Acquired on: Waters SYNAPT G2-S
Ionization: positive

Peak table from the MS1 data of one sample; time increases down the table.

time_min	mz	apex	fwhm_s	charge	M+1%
19.85	876.754	5.6e2	16	-	-
19.86	281.143	8.0e2	9	-	-
19.86	808.699	5.3e2	13	-	-
19.87	137.006	5.9e2	6	-	-
19.87	867.287	4.0e2	9	-	-
19.87	786.741	3.8e2	2	2	62
19.87	132.015	5.9e2	8	-	-
19.88	850.733	5.3e2	8	-	-
19.88	354.156	5.1e2	5	-	-
19.88	256.128	4.6e2	10	-	-
19.88	322.165	4.0e2	7	-	-
19.93	848.745	4.5e2	15	-	-
19.93	351.097	4.0e2	27	-	-
19.94	841.251	4.2e2	13	2	73
19.95	263.056	4.3e2	8	-	-
19.96	324.183	7.7e2	32	-	-
19.96	136.009	7.3e2	19	-	-
19.96	824.722	5.7e2	23	-	-
19.96	1079.314	4.9e2	2	-	-
19.97	796.699	4.9e2	4	1	52
19.97	823.716	4.8e2	14	-	-
19.99	867.292	3.8e2	5	-	-
20.00	866.261	7.3e2	3	-	-
20.00	814.241	6.9e2	15	-	-
20.00	136.011	6.2e2	15	-	-
20.00	192.069	4.4e2	12	-	-
20.00	363.192	4.3e2	9	-	-
20.00	782.688	3.9e2	8	-	-
20.02	920.274	5.7e2	7	-	-
20.02	947.280	6.3e2	9	-	-
20.02	255.026	4.0e2	15	-	-
20.02	231.102	3.8e2	12	-	-
20.03	338.084	6.3e2	4	-	-
20.04	251.030	4.6e2	4	-	-
20.04	250.067	3.9e2	5	-	-
20.04	238.102	6.4e2	5	-	-
20.04	161.048	6.2e2	8	-	-
20.04	820.699	4.6e2	20	-	-
20.04	815.244	4.0e2	7	-	-
20.05	251.027	6.9e2	5	-	-
